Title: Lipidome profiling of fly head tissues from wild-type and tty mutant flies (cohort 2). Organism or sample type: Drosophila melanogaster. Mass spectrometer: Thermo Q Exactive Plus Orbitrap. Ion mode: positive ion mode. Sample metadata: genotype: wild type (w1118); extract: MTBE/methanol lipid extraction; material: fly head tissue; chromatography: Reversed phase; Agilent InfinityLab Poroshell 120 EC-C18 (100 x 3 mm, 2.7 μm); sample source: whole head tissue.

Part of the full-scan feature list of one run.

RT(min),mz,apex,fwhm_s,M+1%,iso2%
17.41,338.341,1.2e5,321,-,-
17.43,964.837,1.3e5,12,-,-
17.44,958.879,7.6e5,12,74,-
17.45,332.149,2.0e5,330,-,-
17.48,984.894,2.4e5,11,-,-
17.48,963.834,1.9e5,12,-,-
17.49,420.318,1.4e5,317,-,-
17.49,432.885,1.4e5,320,-,-
17.51,985.898,1.8e5,11,40,-
17.54,666.627,1.7e5,10,-,-
17.56,920.864,3.7e5,13,68,-
17.57,385.373,2.0e5,11,-,-
17.57,710.681,1.6e5,13,56,-
17.58,665.623,3.6e5,11,-,-
17.58,869.793,3.2e5,11,-,-
17.58,934.915,1.2e5,11,67,-
17.58,864.837,1.0e6,11,60,20
17.58,703.578,1.3e5,10,51,-
17.59,951.834,1.3e5,13,-,-
17.60,870.796,2.0e5,10,-,-
17.62,948.886,1.3e5,13,28,-
17.63,946.879,5.4e5,13,-,-
17.64,895.808,3.3e5,12,-,-
17.64,892.860,2.0e5,12,22,-
17.64,1127.061,1.6e5,11,-,-
17.65,947.882,3.3e5,15,-,-
17.66,890.853,9.5e5,12,66,-
17.66,896.811,2.0e5,12,32,-
17.66,1128.065,1.4e5,12,49,-
17.67,399.389,3.7e5,11,-,-
17.69,972.895,1.6e5,15,-,-
17.71,916.869,1.9e5,11,70,-
17.72,724.696,3.0e5,11,50,15
17.72,717.594,2.2e5,12,63,-
17.75,935.883,3.9e5,12,37,9
17.76,406.279,2.7e5,326,-,-
17.78,934.879,5.5e5,11,-,-
17.78,939.835,1.8e5,12,-,-
17.81,960.895,8.4e5,12,69,-
17.81,965.850,2.8e5,12,69,27
17.82,992.869,1.5e5,11,-,-
17.83,962.902,2.0e5,12,-,-
17.83,689.621,1.6e5,10,49,-
17.84,986.911,6.2e5,12,74,28
17.84,991.866,2.0e5,12,-,-
17.88,1012.926,2.0e5,12,78,30
17.96,703.637,2.2e5,10,56,13
17.96,399.398,1.3e5,9,29,-
18.02,892.869,4.1e5,11,68,-
18.04,897.824,1.9e5,10,69,-
18.09,923.840,1.5e5,11,69,-
18.09,918.885,3.7e5,11,65,20
18.09,430.888,1.6e5,319,-,-
18.17,393.297,1.5e5,299,-,-
18.21,1195.124,8.3e5,12,91,39
18.24,962.911,1.4e5,12,73,31
18.28,1014.942,2.4e5,12,-,-
18.29,988.927,2.2e5,14,69,29
18.30,1015.946,1.8e5,13,-,-
18.50,381.297,1.2e5,280,-,-
18.97,774.806,1.2e5,12,62,21
19.10,471.018,1.6e5,264,-,-
19.11,391.013,1.4e5,260,-,-
19.15,347.122,4.6e5,269,-,-
19.21,325.023,3.8e5,267,-,-
19.30,307.012,3.8e5,278,-,-
19.33,367.070,5.2e5,270,-,-
19.33,389.015,4.6e5,270,27,-
19.43,346.125,4.9e5,248,-,-
19.44,449.024,1.2e5,246,-,-
19.58,317.093,1.4e5,253,-,-
19.60,368.070,1.4e5,254,-,-
19.62,802.837,1.6e5,13,66,-
19.66,369.067,1.5e5,264,-,-
20.29,830.868,1.4e5,14,64,23
20.96,568.983,1.7e5,288,-,-
21.31,322.990,1.9e5,128,-,-
21.56,508.925,1.2e5,272,-,-
21.88,537.879,2.6e5,326,-,-
21.90,597.936,2.5e5,332,-,-
22.16,365.105,1.3e5,17,14,-
22.17,365.136,3.7e5,296,24,-
22.17,399.178,3.6e5,21,-,-
22.20,515.008,2.6e5,9,12,-
22.21,433.004,5.8e5,9,-,-
22.23,337.104,3.8e5,293,-,-
22.24,351.001,9.9e5,10,9,-
22.24,493.013,4.0e5,10,21,14
22.24,663.290,2.0e5,20,35,-
22.24,575.016,1.7e5,9,26,15
22.26,411.010,8.6e5,12,14,15
22.26,364.973,2.4e5,9,17,55
22.26,672.996,1.3e5,7,20,-
22.27,508.990,9.8e5,8,12,2
22.28,590.993,3.7e5,7,16,-
22.28,471.018,2.2e5,14,-,-
22.28,440.959,1.6e5,6,19,-
22.28,748.982,1.4e5,6,22,-
22.29,360.958,6.0e5,13,-,-
22.29,568.999,5.3e5,11,23,14
22.29,651.001,2.2e5,9,34,16
22.29,348.977,1.5e5,11,-,-
22.30,666.979,3.6e5,10,-,-
22.30,442.961,2.1e5,11,15,-
22.31,390.015,1.2e5,17,-,-
22.33,629.007,1.5e5,12,34,-
22.34,584.976,1.0e6,12,-,-
22.35,600.950,1.2e5,12,-,-
22.36,788.543,2.9e5,19,48,-
22.37,726.987,2.5e5,10,36,-
22.37,786.527,1.7e5,18,58,-
22.37,585.980,1.6e5,11,-,-
22.37,391.012,1.3e5,17,-,-
22.39,644.984,6.1e5,15,28,15
22.42,453.982,1.8e5,16,-,-
22.42,342.997,1.5e5,27,-,-
22.43,547.004,2.8e5,18,-,-
22.43,325.022,2.7e5,27,-,-
22.43,611.972,1.3e5,26,50,-
22.44,802.973,2.7e5,19,-,-
22.44,622.990,2.4e5,19,-,-
22.45,406.990,3.7e5,26,11,-
22.45,640.963,1.2e5,23,-,-
22.46,465.001,5.1e5,21,30,31
22.46,491.976,3.0e5,23,17,-
22.47,720.970,5.6e5,25,34,-
22.47,323.990,4.3e5,30,26,16
22.47,307.012,3.8e5,28,-,-
22.47,818.951,2.5e5,32,-,-
22.47,532.977,1.5e5,13,-,-
22.48,481.981,4.8e5,25,-,-
22.49,399.024,7.1e5,29,-,-
22.49,383.047,6.4e5,29,-,-
22.49,443.055,2.1e5,21,33,37
22.50,324.987,6.0e5,36,11,-
22.50,540.987,3.3e5,19,34,-
22.50,333.070,1.9e5,25,-,-
22.50,422.966,1.5e5,33,-,-
22.50,638.967,8.8e5,27,32,-
22.50,529.969,4.0e5,25,-,-
22.50,482.976,3.6e5,25,14,-
22.50,704.993,1.5e5,20,-,-
22.50,521.980,1.4e5,20,66,-
22.51,341.000,9.0e5,42,13,-
22.51,608.963,2.1e5,24,-,-
22.51,649.965,1.5e5,24,-,-
22.52,382.998,2.6e5,22,-,-
22.52,320.055,1.8e5,21,-,-
22.53,426.967,3.2e5,26,-,-
22.53,400.973,2.7e5,26,-,-
22.53,568.463,1.5e5,12,-,-
22.53,401.009,1.4e5,20,-,-
22.53,878.959,1.3e5,23,-,-
22.54,345.124,1.0e6,25,24,32
22.54,459.033,9.1e5,25,-,-
22.54,450.974,4.2e5,25,36,-
22.54,488.967,3.9e5,22,-,-
22.54,363.099,2.9e5,23,-,-
22.54,321.052,2.7e5,27,-,-
22.54,378.082,1.8e5,28,-,-
22.54,534.949,1.6e5,19,-,-
22.54,461.030,1.5e5,21,-,-
22.54,303.077,1.3e5,23,-,-
22.54,698.976,1.3e5,16,47,-
22.54,440.964,1.3e5,18,-,-
22.54,317.093,1.3e5,20,-,-
22.55,342.960,6.0e5,52,-,-
22.55,418.946,3.0e5,29,-,-
22.55,812.934,2.4e5,23,26,-
22.55,362.104,2.3e5,26,-,-
22.55,538.459,1.8e5,22,-,-
22.55,433.967,1.5e5,25,-,-
22.55,492.477,1.2e5,17,-,-
22.56,796.956,2.9e5,23,-,-
22.56,567.962,2.5e5,20,-,-
22.56,458.997,2.4e5,26,22,-
22.56,303.048,1.4e5,26,-,-
22.56,416.949,1.2e5,25,-,-
22.56,687.958,1.2e5,18,-,-
22.56,302.048,2.5e5,25,-,-
22.57,416.986,6.1e5,26,-,-
22.57,361.065,5.2e5,32,-,-
22.57,460.035,2.0e5,24,-,-
22.57,608.909,1.8e5,27,-,-
22.57,320.058,1.3e5,22,-,-
22.58,714.953,4.2e5,22,32,-
22.58,530.470,1.8e5,25,-,-
22.58,500.466,1.7e5,40,-,-
22.59,736.948,7.7e5,40,20,-
22.59,537.958,5.0e5,25,-,-
22.59,340.971,2.4e5,34,-,-
22.59,657.953,1.8e5,29,-,-
22.59,592.931,1.5e5,23,-,-
22.59,582.952,1.4e5,57,-,-
22.59,516.945,1.2e5,36,-,-
22.60,303.041,7.0e5,27,11,20
22.60,474.974,6.2e5,34,-,-
22.60,301.008,5.2e5,39,-,-
22.60,302.045,5.2e5,24,-,-
22.60,573.945,2.9e5,26,22,-
22.60,409.973,1.8e5,21,-,-
22.60,357.981,1.3e5,32,-,-
22.61,497.959,5.9e5,35,22,-
22.61,321.014,3.9e5,31,-,-
22.61,498.952,1.6e5,19,-,-
22.61,576.935,1.6e5,24,-,-
22.61,658.938,1.4e5,20,-,-
22.61,556.977,1.3e5,34,-,-
22.61,378.046,1.2e5,26,-,-
22.62,655.948,2.6e5,35,-,-
22.62,459.465,2.0e5,31,29,-
22.62,514.967,1.2e5,29,-,-
22.62,616.952,2.3e5,29,-,-
22.62,489.469,1.8e5,19,42,-
22.62,646.956,1.6e5,19,40,-
22.63,377.043,7.7e5,34,-,-
22.63,334.996,6.5e5,45,-,-
22.63,374.993,1.5e5,15,-,-
22.63,495.920,1.3e5,25,36,-
22.64,415.956,5.5e5,28,-,-
22.64,450.920,4.1e5,37,-,-
22.64,532.923,2.9e5,46,-,-
22.64,575.950,2.9e5,23,37,-
22.64,500.949,2.8e5,35,15,-
22.64,315.006,2.2e5,35,-,-
22.65,339.970,1.1e6,52,-,-
22.65,458.963,8.0e5,39,-,-
22.65,730.931,6.2e5,28,-,-
22.65,434.942,3.7e5,34,-,-
22.65,570.970,2.4e5,27,-,-
22.65,323.993,1.8e5,16,-,-
22.67,497.458,1.7e5,27,-,-
22.67,316.001,1.6e5,35,-,-
22.69,374.938,1.3e5,35,-,-
22.69,417.961,5.1e5,29,-,-
22.69,340.963,2.0e5,38,-,-
22.69,336.035,1.8e5,32,-,-
22.77,362.104,1.3e5,16,-,-
22.79,619.960,1.4e5,40,-,-
22.79,377.006,1.4e5,49,-,-
23.01,380.950,1.4e5,16,-,-
23.09,359.005,2.6e5,61,-,-
